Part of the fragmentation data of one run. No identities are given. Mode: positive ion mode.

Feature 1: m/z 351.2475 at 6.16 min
# m/z, Int.
107.0902, 2.9
125.0030, 12.5
184.0748, 100.0
185.0761, 6.8
256.2596, 3.1
264.2679, 54.4
265.2735, 7.0
320.3014, 2.6
349.2248, 2.6

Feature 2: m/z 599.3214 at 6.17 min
# m/z, Int.
121.1053, 12.9
125.0283, 5.8
127.0389, 7.8
149.1324, 7.1
155.0137, 25.6
159.0925, 6.2
184.0733, 71.9
212.1034, 9.4
261.0361, 8.7
264.2130, 6.2
265.2313, 7.5
276.9702, 6.4
295.0006, 5.8
323.0131, 7.0
323.2245, 5.8
335.0815, 10.2
339.2275, 9.1
339.2874, 100.0
340.2899, 36.5
359.1346, 6.2
360.1892, 5.7
405.2440, 6.4

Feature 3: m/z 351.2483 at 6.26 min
# m/z, Int.
96.0898, 2.9
125.0020, 14.3
184.0746, 100.0
185.0827, 12.7
256.2589, 4.0
264.2693, 70.6
265.2721, 13.9
322.3134, 3.2
351.2488, 7.1

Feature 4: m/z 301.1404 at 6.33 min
# m/z, Int.
119.0843, 7.9
121.0703, 6.8
149.0132, 10.5
165.0535, 5.9
167.0631, 10.4
172.9594, 9.1
184.0086, 6.9
190.9385, 6.9
190.9609, 16.4
191.1363, 5.7
199.0123, 9.6
208.9729, 6.5
215.0285, 11.6
217.0544, 6.7
228.1185, 5.8
228.9827, 18.0
253.0436, 8.0
253.0816, 17.4
271.0836, 29.7
283.0336, 6.9
299.0524, 8.0
301.1384, 100.0

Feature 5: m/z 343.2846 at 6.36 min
# m/z, Int.
98.9886, 2.7
102.0828, 2.1
114.0741, 2.2
125.0020, 10.4
137.0722, 2.3
167.0029, 2.1
184.0750, 100.0
185.0765, 5.8
250.2598, 3.1
264.2683, 62.5
265.2714, 6.0
266.2798, 4.0
271.0793, 2.9
296.3302, 2.3
298.0643, 2.1
301.0979, 5.8
301.1418, 29.2
302.1452, 2.9
327.0829, 3.0
341.2637, 19.9
341.3047, 3.5
343.2861, 2.7

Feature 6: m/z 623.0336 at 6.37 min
# m/z, Int.
125.9961, 5.5
184.0758, 45.4
287.9459, 5.8
290.9205, 5.0
329.9635, 5.1
331.9575, 14.1
351.9658, 11.2
373.9646, 5.3
393.9698, 27.0
395.9597, 6.5
413.9799, 13.3
415.9680, 17.5
455.9810, 16.4
457.9817, 7.1
475.9931, 23.7
477.9873, 36.4
478.9869, 5.2
539.9210, 10.1
540.0065, 100.0
541.0090, 12.2
558.0189, 41.0
623.0325, 90.0

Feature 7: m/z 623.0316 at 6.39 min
# m/z, Int.
125.9984, 8.3
184.0754, 44.8
287.9417, 7.2
289.9449, 8.7
331.9572, 14.9
351.9632, 7.6
353.9466, 5.8
373.9645, 7.6
393.9739, 23.9
413.9736, 16.2
415.9701, 14.4
455.9871, 21.5
457.9834, 7.2
475.9924, 22.2
477.9901, 45.1
478.9884, 7.2
540.0018, 100.0
540.9890, 8.6
541.0208, 9.0
558.0118, 32.4
559.0206, 5.9
623.0307, 95.3

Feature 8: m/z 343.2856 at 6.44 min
# m/z, Int.
125.0020, 11.9
135.1191, 6.7
147.1213, 4.1
177.1295, 2.9
184.0740, 100.0
185.0776, 9.5
189.1393, 2.7
199.1151, 2.8
250.2370, 6.6
250.2585, 6.2
254.0867, 3.0
256.2650, 5.9
264.2670, 56.5
265.2361, 4.4
265.2755, 14.9
282.3178, 4.0
301.1056, 3.1
301.1367, 10.1
331.0517, 2.9
341.1934, 5.3
341.2208, 4.2
341.2625, 10.9

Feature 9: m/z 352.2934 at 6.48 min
# m/z, Int.
125.0014, 4.9
184.0745, 100.0
185.0770, 5.9
256.2685, 4.0
264.2687, 62.4
265.2742, 11.4

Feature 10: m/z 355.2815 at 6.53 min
# m/z, Int.
98.9741, 3.3
98.9928, 6.8
103.0264, 2.1
106.0823, 2.1
125.0026, 15.9
126.0091, 2.3
170.0869, 2.3
179.0515, 3.5
184.0748, 100.0
185.0845, 8.0
186.0771, 2.3
197.0183, 2.1
256.2612, 2.3
264.2671, 35.7
265.2337, 4.7
265.2699, 17.7
266.2782, 4.3
283.1041, 2.1
311.3449, 2.5
322.3171, 4.5
333.1812, 2.3
355.2827, 29.0

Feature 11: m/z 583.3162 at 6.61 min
# m/z, Int.
98.9874, 9.6
137.1320, 7.0
144.0676, 8.4
155.0143, 100.0
184.0750, 78.8
237.1497, 6.4
264.2593, 7.2
282.1472, 6.5
293.2075, 8.1
297.2333, 8.0
301.1100, 7.6
303.1511, 7.8
305.1902, 6.7
311.2598, 11.8
317.0537, 14.0
341.2532, 8.0
341.3070, 32.9
342.3132, 8.7
421.2403, 6.9
425.2921, 6.4
445.1933, 6.3
580.3279, 6.2

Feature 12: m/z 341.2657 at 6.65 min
# m/z, Int.
125.0063, 5.6
139.1124, 2.9
157.1102, 3.4
168.1060, 3.0
175.9695, 3.0
184.0762, 100.0
185.0846, 6.4
186.0678, 3.1
187.0792, 2.8
190.9689, 3.5
234.2016, 3.0
246.9933, 3.8
264.2648, 47.8
265.2708, 8.9
298.2170, 3.5
335.0109, 3.0
339.2168, 5.0
341.2646, 22.3

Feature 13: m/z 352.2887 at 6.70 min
# m/z, Int.
125.0038, 5.2
184.0754, 100.0
185.0763, 6.0
256.2639, 4.0
264.2676, 58.9
265.2717, 11.9

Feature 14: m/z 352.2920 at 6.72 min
# m/z, Int.
125.0025, 4.5
184.0754, 100.0
185.0782, 4.9
264.2689, 62.7
265.2707, 12.9

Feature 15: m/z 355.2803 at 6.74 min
# m/z, Int.
95.0883, 2.3
98.9878, 3.0
103.0257, 2.5
105.0813, 2.6
125.0033, 29.1
143.0835, 2.9
149.0974, 2.3
151.0642, 2.4
157.0984, 2.2
166.0687, 2.8
167.0258, 3.0
184.0267, 2.9
184.0754, 100.0
185.0772, 14.6
186.0761, 2.8
256.2654, 4.2
264.2163, 6.9
264.2649, 31.2
265.2061, 2.4
265.2736, 33.3
266.2839, 7.3
355.2820, 31.5

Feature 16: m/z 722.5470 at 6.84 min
# m/z, Int.
104.1010, 3.1
146.9850, 7.0
170.1186, 2.2
184.0745, 100.0
185.0785, 12.1
280.2632, 2.2
413.2524, 3.9
502.4721, 2.7
520.5085, 8.3
542.4877, 39.6
543.4959, 14.0
666.4816, 71.1
667.4827, 18.1
719.5384, 2.3
720.4728, 2.6

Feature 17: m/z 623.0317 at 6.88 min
# m/z, Int.
184.0774, 21.7
269.9395, 5.8
289.9460, 13.5
291.9267, 6.4
309.9478, 6.0
331.9570, 16.8
351.9576, 8.9
373.9663, 7.6
393.9687, 24.0
395.9675, 5.9
413.9759, 13.7
415.9760, 18.2
455.9889, 24.7
457.9803, 9.4
475.9958, 20.2
477.9334, 8.4
477.9876, 46.5
478.9884, 8.6
540.0046, 100.0
541.0097, 14.2
558.0178, 41.6
623.0312, 82.9

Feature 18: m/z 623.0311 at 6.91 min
# m/z, Int.
184.0758, 22.2
204.9778, 6.3
243.9438, 6.1
287.9532, 8.9
289.9407, 7.2
292.9229, 7.3
331.9489, 11.0
351.9625, 9.7
353.9590, 6.8
354.9398, 5.7
393.9704, 29.2
413.9762, 20.9
415.9757, 16.9
455.9846, 23.4
457.9812, 8.5
475.9942, 27.9
477.9898, 38.9
539.9211, 10.1
540.0052, 100.0
541.0091, 15.1
558.0118, 35.5
623.0341, 97.0

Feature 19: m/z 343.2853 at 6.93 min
# m/z, Int.
123.1149, 2.3
125.0045, 7.9
184.0752, 100.0
185.0811, 3.7
250.2574, 4.7
256.2549, 2.3
264.2693, 65.2
265.2719, 13.7

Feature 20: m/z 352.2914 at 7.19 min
# m/z, Int.
125.0031, 7.1
184.0752, 100.0
185.0780, 5.2
256.2661, 3.4
264.2703, 56.0
265.2714, 13.8

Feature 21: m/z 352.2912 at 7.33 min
# m/z, Int.
125.0026, 5.3
184.0747, 100.0
185.0774, 7.0
256.2640, 3.2
264.2679, 52.7
265.2722, 10.8
266.2793, 2.4

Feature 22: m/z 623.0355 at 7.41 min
# m/z, Int.
184.0728, 12.9
248.9803, 6.4
269.9356, 5.5
289.9399, 9.5
291.9411, 5.1
329.9502, 7.3
331.9561, 22.1
351.9636, 11.4
353.9604, 6.5
393.9715, 21.3
394.9672, 5.4
395.9717, 6.1
413.9719, 14.3
415.9725, 16.1
455.9833, 21.4
457.9837, 8.9
475.9924, 23.1
477.9888, 40.5
540.0120, 100.0
541.0116, 10.0
558.0164, 35.9
623.0338, 75.6

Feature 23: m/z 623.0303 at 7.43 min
# m/z, Int.
184.0758, 8.9
269.9467, 5.1
289.9366, 10.5
311.9495, 7.1
329.9544, 5.0
331.9548, 12.9
351.9652, 6.5
352.9453, 4.6
353.9553, 7.1
393.9628, 16.7
411.9828, 4.4
413.9765, 12.8
415.9739, 16.2
455.9828, 24.5
457.9800, 6.0
475.9900, 26.7
477.9836, 34.4
540.0065, 100.0
541.0114, 11.4
558.0167, 33.2
559.0176, 5.9
623.0364, 87.3

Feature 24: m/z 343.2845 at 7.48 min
# m/z, Int.
100.0828, 2.8
104.1099, 2.2
121.1036, 3.3
123.1184, 2.3
125.0026, 15.1
183.0016, 2.6
183.9854, 2.4
184.0193, 3.3
184.0750, 100.0
185.0789, 10.0
186.0586, 2.4
191.1676, 2.6
209.1456, 2.5
250.2551, 3.6
256.2545, 3.1
264.2666, 40.6
265.2715, 9.8
266.2776, 4.0
301.1429, 6.1
301.2243, 2.5
341.2628, 2.8
341.2878, 3.9

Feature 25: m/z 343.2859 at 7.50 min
# m/z, Int.
96.0875, 4.2
97.0970, 3.1
124.9993, 15.7
184.0064, 3.1
184.0296, 9.1
184.0735, 100.0
185.0795, 11.7
187.1423, 3.0
240.2658, 3.4
250.2345, 3.1
256.2582, 3.3
264.2101, 4.6
264.2688, 87.5
265.2798, 16.6
266.2818, 3.5
341.1780, 4.4
341.2572, 3.1
341.2886, 5.4

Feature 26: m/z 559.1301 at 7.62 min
# m/z, Int.
109.1006, 3.6
184.0771, 20.4
217.1791, 2.9
223.0594, 6.6
224.0676, 3.4
224.1304, 3.3
225.0287, 3.1
227.0086, 2.7
227.0393, 3.6
285.0103, 2.7
287.0047, 4.9
299.0671, 4.9
300.0685, 6.1
301.0580, 7.8
301.1480, 3.1
355.0749, 4.2
356.0762, 4.0
357.0710, 7.8
358.0573, 3.8
397.3232, 2.7
559.1331, 100.0

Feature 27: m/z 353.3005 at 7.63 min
# m/z, Int.
125.0008, 5.2
184.0746, 100.0
185.0798, 6.0
256.2622, 2.6
264.2711, 39.6
265.2715, 12.6

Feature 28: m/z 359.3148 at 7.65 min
# m/z, Int.
95.0835, 7.1
109.1041, 15.6
111.1197, 2.6
125.0019, 17.8
150.1346, 2.9
163.1319, 2.8
184.0111, 5.0
184.0756, 100.0
184.1906, 2.9
185.0795, 6.1
193.2017, 2.9
256.2697, 5.3
264.2693, 10.1
267.2384, 2.7
267.2728, 2.7
278.2430, 7.1
278.2851, 39.0
279.2787, 9.1
285.2806, 3.2
341.3066, 5.2
342.3093, 4.0
357.2829, 5.0

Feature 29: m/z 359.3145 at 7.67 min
# m/z, Int.
95.0899, 13.9
97.1080, 4.9
107.0868, 3.6
109.1046, 3.1
124.9987, 8.3
135.1220, 2.7
138.1007, 2.6
184.0759, 100.0
185.0838, 10.7
192.1689, 3.5
256.2601, 4.2
264.2373, 3.7
264.2601, 6.8
265.2747, 3.2
271.2972, 2.7
278.2837, 73.8
279.2644, 8.5
279.2910, 8.1
285.2743, 7.7
341.2976, 3.5

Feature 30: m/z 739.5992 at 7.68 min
# m/z, Int.
146.9843, 19.2
184.0759, 52.5
186.0779, 2.7
378.2576, 2.9
381.2011, 6.7
381.2943, 100.0
382.3018, 23.0
383.2069, 3.1
383.2979, 2.9
385.2342, 9.8
405.3088, 2.8
516.5167, 2.9
534.5193, 3.3
556.3392, 3.3
556.4184, 5.4
556.5082, 33.3
557.5132, 15.2
558.4879, 12.6
559.4902, 3.1
680.5002, 35.8
681.5046, 14.3
682.4888, 3.3

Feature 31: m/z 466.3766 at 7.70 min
# m/z, Int.
119.0880, 2.7
125.0080, 4.6
131.0094, 2.5
153.0741, 2.5
179.0927, 2.2
184.0758, 10.8
195.0697, 2.0
205.0674, 2.3
205.1705, 2.1
225.0353, 2.2
236.0961, 2.2
300.0023, 2.2
412.3245, 2.0
448.3542, 2.7
464.4248, 2.0
466.3762, 100.0

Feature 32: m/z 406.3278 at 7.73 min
# m/z, Int.
125.0031, 12.9
129.0178, 4.5
184.0062, 4.5
184.0742, 100.0
205.1927, 5.1
211.1474, 4.3
264.2548, 14.7
264.2777, 22.8
265.2747, 5.6
280.2810, 5.6
289.1638, 5.3
292.2168, 5.0
346.2889, 11.6
360.3039, 7.5

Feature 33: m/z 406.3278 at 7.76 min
# m/z, Int.
123.1142, 6.3
125.0039, 13.1
151.0726, 4.7
167.0721, 6.1
184.0722, 100.0
185.0583, 4.1
185.0847, 7.1
208.0407, 4.1
264.2688, 31.8
265.2652, 5.8
321.2981, 4.6
347.2958, 5.4
354.8872, 4.8
358.3100, 5.1
404.3248, 4.5

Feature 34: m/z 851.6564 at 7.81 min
# m/z, Int.
146.9815, 3.1
184.0753, 100.0
185.0819, 10.5
337.2487, 2.5
666.5799, 5.3
667.5463, 2.0
668.5804, 10.3
669.6012, 6.4
670.5874, 3.0
790.5479, 2.0
790.5849, 2.3
792.5883, 4.7
793.6306, 3.2
851.6690, 2.7

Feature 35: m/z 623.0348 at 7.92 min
# m/z, Int.
184.0780, 7.9
269.9348, 5.4
287.9503, 5.3
289.9438, 10.9
290.9269, 5.7
329.9568, 5.8
331.9510, 16.6
333.9512, 5.1
351.9644, 9.1
352.9350, 7.2
393.9696, 28.7
413.9364, 5.2
413.9736, 18.1
415.9702, 26.2
455.9725, 20.4
457.9813, 7.4
475.9922, 27.1
477.9878, 42.9
540.0041, 100.0
541.0081, 17.0
558.0101, 21.6
623.0324, 86.1

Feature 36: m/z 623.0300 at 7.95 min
# m/z, Int.
184.0747, 12.9
289.9375, 10.8
291.9457, 5.6
292.9188, 6.2
329.9633, 5.5
331.9575, 14.9
351.9601, 8.9
373.9734, 9.3
393.9701, 15.9
413.9743, 16.7
415.9094, 5.6
415.9783, 9.9
455.9874, 23.7
457.9739, 9.8
475.9890, 20.8
477.9242, 6.2
477.9826, 39.5
540.0059, 100.0
541.0146, 10.8
557.9810, 12.1
558.0214, 26.6
623.0295, 85.9

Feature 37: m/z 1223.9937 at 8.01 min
# m/z, Int.
184.0780, 22.2
204.0906, 4.1
423.0956, 3.9
423.3214, 100.0
424.3288, 35.5
425.2896, 3.4
425.3249, 3.8
441.3317, 44.3
442.2859, 5.1
442.3170, 9.1
443.3214, 5.5
464.2501, 3.4
464.3498, 11.0
465.3358, 4.0
725.5535, 8.1
739.5719, 4.5
751.4951, 3.4
810.5988, 3.4
812.5878, 3.6
823.6342, 4.4
824.6434, 3.7
829.5567, 3.7

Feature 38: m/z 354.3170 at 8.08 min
# m/z, Int.
109.1030, 2.6
113.0845, 2.7
121.1028, 4.5
125.0028, 15.9
145.1072, 3.2
184.0744, 100.0
185.0783, 6.8
186.0713, 4.2
256.2635, 2.3
264.2223, 6.7
264.2675, 33.9
265.2764, 6.7
295.1391, 2.5

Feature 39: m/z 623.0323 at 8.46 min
# m/z, Int.
125.9968, 9.1
168.0043, 6.2
184.0743, 6.0
287.9434, 6.9
289.9431, 7.5
291.9444, 5.8
331.9538, 12.1
351.9637, 9.0
373.9725, 6.6
393.9685, 18.5
395.9788, 6.4
413.9714, 11.2
415.9616, 14.8
455.9884, 19.2
475.9896, 19.5
477.9864, 38.2
540.0072, 99.1
541.0120, 13.4
557.9495, 6.2
558.0217, 34.6
558.9897, 6.2
623.0384, 100.0

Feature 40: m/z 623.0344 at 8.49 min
# m/z, Int.
167.9990, 8.3
184.0740, 9.9
287.9504, 11.6
289.9457, 12.2
291.9374, 13.9
329.9589, 8.4
331.9507, 16.4
333.9550, 8.9
351.9634, 17.7
393.9685, 34.2
413.9753, 33.3
415.9783, 20.5
455.9808, 29.3
457.9875, 9.7
475.9997, 34.2
477.9911, 49.8
478.9849, 10.9
540.0062, 100.0
541.0144, 18.1
558.0120, 40.2
559.0334, 9.1
623.0317, 91.7

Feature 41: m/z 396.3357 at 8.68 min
# m/z, Int.
107.0860, 3.1
123.1220, 4.3
125.1059, 3.5
130.1309, 2.7
134.0984, 3.5
134.9897, 3.1
178.1675, 3.0
182.8645, 2.6
184.0769, 2.8
198.1011, 5.2
363.2843, 2.7
380.1661, 2.7
394.2590, 4.1
394.3490, 16.9
396.3378, 100.0

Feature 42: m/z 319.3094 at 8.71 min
# m/z, Int.
108.0805, 5.0
109.0770, 16.0
110.0804, 3.3
123.0984, 4.8
137.1137, 5.5
177.1364, 3.3
184.8867, 3.9
256.2680, 4.8
263.2552, 3.1
291.2777, 2.9
304.2767, 6.1
317.1101, 3.8
317.3018, 3.8
319.3079, 100.0

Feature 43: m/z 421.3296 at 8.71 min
# m/z, Int.
109.1142, 27.6
123.1215, 29.8
158.9636, 22.8
184.0830, 35.6
184.8988, 23.1
199.1092, 22.4
212.1169, 34.6
213.1208, 29.2
264.2678, 25.3
348.2484, 21.5
360.3469, 41.7
361.3531, 32.4
363.2256, 22.1
402.3777, 31.1
419.2531, 21.5
419.2904, 28.2
419.3305, 74.4
421.3298, 100.0

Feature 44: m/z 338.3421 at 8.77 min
# m/z, Int.
95.0926, 100.0
96.0928, 50.0
100.1173, 50.0
114.1363, 35.2
116.1152, 36.2
135.0056, 77.1
135.1275, 47.9
139.1126, 38.8
144.1419, 36.2
151.1171, 35.7
158.1222, 36.7
184.0802, 36.2
184.1770, 50.5
200.1970, 48.5
236.2365, 57.7
283.2814, 40.8

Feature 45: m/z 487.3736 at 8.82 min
# m/z, Int.
184.0762, 10.7
207.1716, 4.5
234.2219, 5.2
338.2128, 4.9
444.3514, 5.1
447.3361, 7.5
455.3519, 89.6
456.2511, 4.3
456.3509, 33.5
457.3557, 5.1
487.3725, 100.0

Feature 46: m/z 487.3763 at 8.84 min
# m/z, Int.
109.1032, 4.5
184.0713, 6.0
282.8249, 4.5
445.3482, 4.7
446.3506, 6.6
455.2648, 5.7
455.3495, 100.0
456.3541, 19.1
484.3102, 4.9
485.3553, 6.4
487.3779, 90.6

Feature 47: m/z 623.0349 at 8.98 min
# m/z, Int.
204.9796, 7.9
216.9236, 7.7
267.9355, 8.6
269.9395, 10.0
289.9465, 15.1
311.2874, 8.7
331.9500, 23.0
351.9553, 15.5
352.9407, 7.9
391.9817, 8.5
393.9715, 22.9
411.9666, 8.2
413.9810, 12.7
415.9751, 15.0
455.9800, 32.0
475.9984, 32.5
477.9878, 42.7
478.9669, 10.5
540.0075, 100.0
541.0038, 19.5
558.0094, 32.5
623.0339, 98.7

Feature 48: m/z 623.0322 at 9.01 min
# m/z, Int.
227.9971, 9.3
264.2745, 8.1
267.9431, 10.2
331.9508, 15.1
353.9521, 10.1
371.9670, 11.8
393.9664, 34.0
413.9753, 18.3
414.9650, 10.4
415.9749, 25.5
416.9496, 8.7
455.9921, 29.4
475.9891, 41.2
477.9838, 44.7
478.9836, 15.8
493.9929, 9.8
540.0030, 100.0
541.0141, 12.0
557.9468, 8.0
558.0035, 35.0
621.4919, 9.9
623.0365, 99.3

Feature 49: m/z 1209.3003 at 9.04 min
# m/z, Int.
167.0620, 6.6
225.0406, 6.0
239.0926, 22.4
241.0895, 5.8
295.1145, 9.3
297.0786, 6.0
299.0522, 13.1
301.0459, 5.7
303.0687, 7.6
355.0735, 17.1
356.0728, 6.5
357.0677, 12.7
358.0706, 6.9
359.0186, 7.4
410.7775, 6.9
416.0376, 12.9
429.0503, 7.5
430.0706, 9.3
431.0912, 11.5
433.0781, 7.2
1207.2745, 63.8
1209.2931, 100.0

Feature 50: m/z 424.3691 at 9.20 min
# m/z, Int.
95.0933, 6.7
175.0357, 5.4
184.8878, 6.6
366.2568, 5.1
424.3641, 100.0

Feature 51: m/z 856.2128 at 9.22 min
# m/z, Int.
146.9849, 2.6
184.0744, 2.8
225.0506, 2.2
226.0565, 2.5
256.2003, 2.2
294.2851, 2.4
300.0847, 2.2
356.0636, 3.6
357.0659, 5.3
358.8611, 2.6
359.0725, 3.5
361.0370, 2.5
371.0989, 2.7
373.0887, 3.9
375.0715, 2.9
431.0800, 2.3
591.4862, 2.4
677.5176, 2.5
753.4466, 2.3
853.5919, 2.4
853.7798, 2.8
856.2095, 100.0

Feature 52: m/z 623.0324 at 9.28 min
# m/z, Int.
216.9276, 9.6
248.9771, 7.9
268.9862, 9.0
269.9217, 12.0
274.9330, 9.6
289.9377, 7.9
292.9259, 8.6
331.9534, 9.3
351.9646, 11.7
393.9750, 39.3
415.9626, 23.4
416.9504, 8.3
455.9890, 21.0
457.9846, 11.7
475.9870, 21.8
477.9921, 46.4
478.9921, 7.9
539.8425, 8.5
540.0014, 86.2
557.8989, 7.9
558.0060, 27.2
623.0259, 100.0

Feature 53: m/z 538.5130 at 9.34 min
# m/z, Int.
252.2699, 15.2
253.2728, 3.4
256.2649, 2.4
264.2680, 100.0
265.2722, 21.0
266.2753, 3.0
282.2327, 2.5
282.2781, 16.0
283.2799, 5.1
520.5010, 2.3

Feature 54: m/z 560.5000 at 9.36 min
# m/z, Int.
106.9566, 3.9
158.9691, 3.3
184.8891, 3.8
204.1116, 2.9
218.9239, 3.2
347.1125, 2.7
410.9995, 2.9
558.4053, 4.3
558.5322, 3.1
560.4998, 100.0

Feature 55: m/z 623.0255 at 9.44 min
# m/z, Int.
158.9668, 22.6
185.9504, 14.5
216.9019, 18.6
248.9735, 18.2
287.9456, 17.4
331.9513, 28.3
333.9522, 13.4
351.9547, 15.5
391.9796, 14.8
393.9680, 40.5
413.9810, 18.7
415.9717, 29.8
455.9732, 20.7
457.9885, 17.4
475.9993, 25.6
477.9140, 13.5
477.9953, 66.3
479.0052, 17.7
539.9160, 13.3
539.9781, 43.8
540.0131, 100.0
558.0181, 48.7

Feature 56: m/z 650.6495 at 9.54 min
# m/z, Int.
161.0156, 4.5
176.0697, 5.0
184.8854, 5.0
205.1856, 5.0
226.9604, 5.3
236.9105, 5.5
240.0984, 6.1
242.8015, 4.7
248.2386, 6.7
252.2576, 4.6
253.8749, 4.5
264.2682, 100.0
265.2757, 11.1
282.2781, 16.2
283.2729, 5.0
284.9735, 4.8
368.3827, 8.9
632.6158, 4.4
647.4910, 6.5

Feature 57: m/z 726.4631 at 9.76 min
# m/z, Int.
685.4333, 100.0
686.4380, 45.3
687.4423, 11.6
726.4647, 2.0

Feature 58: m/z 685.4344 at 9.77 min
# m/z, Int.
685.4344, 100.0

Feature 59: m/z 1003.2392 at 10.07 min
# m/z, Int.
162.0475, 5.9
223.0684, 7.2
226.9579, 10.5
271.9847, 9.4
299.0571, 19.2
355.0648, 38.3
356.0545, 11.4
357.0731, 8.7
359.0117, 8.2
361.0262, 13.3
362.9286, 7.1
371.0463, 6.2
371.1041, 14.7
372.0999, 7.1
373.0887, 13.6
415.0161, 6.1
429.0833, 18.7
430.0951, 11.0
431.0804, 5.8
702.8688, 6.1
868.6083, 6.0
1003.2454, 100.0

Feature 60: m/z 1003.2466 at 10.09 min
# m/z, Int.
146.9669, 6.4
223.0642, 11.5
226.9469, 19.0
285.0034, 9.0
286.0167, 9.3
299.0481, 12.8
301.0580, 12.1
355.0717, 19.4
356.0637, 13.5
357.0627, 19.2
359.0236, 13.7
361.0182, 8.0
371.0663, 7.1
371.1004, 18.8
372.1088, 6.9
373.0571, 8.3
374.0923, 7.7
429.0945, 8.8
430.8993, 7.1
431.0871, 10.0
799.4548, 6.8
1003.2515, 100.0

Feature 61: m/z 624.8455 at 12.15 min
# m/z, Int.
134.9996, 5.6
158.9681, 19.2
200.9485, 10.2
216.9255, 24.1
218.9152, 10.9
226.9562, 17.4
270.9731, 5.8
385.3233, 5.2
391.9770, 6.9
393.9721, 5.6
415.9761, 7.0
456.0014, 5.6
475.9876, 8.2
477.9901, 9.8
498.9604, 5.7
540.0027, 9.6
558.0127, 6.8
560.2461, 6.1
621.7673, 5.5
621.9218, 9.3
622.0190, 100.0
623.0052, 19.2

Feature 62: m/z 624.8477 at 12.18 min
# m/z, Int.
158.9443, 6.2
158.9627, 9.8
184.8902, 4.7
200.9545, 13.6
216.9215, 18.0
226.9496, 32.1
243.9348, 5.1
269.9533, 4.7
291.9031, 5.0
352.9518, 5.0
393.9771, 5.9
413.9692, 4.9
415.9534, 5.3
455.9747, 5.4
475.9692, 5.6
477.9927, 13.6
540.0090, 17.4
541.0133, 4.6
560.2632, 12.2
622.0314, 100.0
622.9793, 7.8
623.0327, 26.8

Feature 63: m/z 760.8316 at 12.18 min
# m/z, Int.
135.0015, 5.5
158.9648, 12.3
184.0753, 100.0
200.9552, 9.2
216.9205, 30.8
218.9220, 9.7
226.9512, 82.5
227.9378, 5.7
228.9588, 6.3
252.8778, 5.1
264.9218, 5.0
336.9352, 10.2
352.8861, 9.0
354.8959, 6.9
420.8804, 12.0
430.8853, 5.5
538.8040, 5.1
558.2523, 5.9
560.2613, 9.3
693.4267, 5.1
757.6361, 4.9

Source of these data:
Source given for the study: animalia
Mass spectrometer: maXis
Preparation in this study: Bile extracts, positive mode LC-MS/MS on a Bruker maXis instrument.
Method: positive mode LC-MS/MS, maXis
Material: bile
Project: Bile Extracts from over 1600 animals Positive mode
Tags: Bile Acids, Animals, Bile Salts
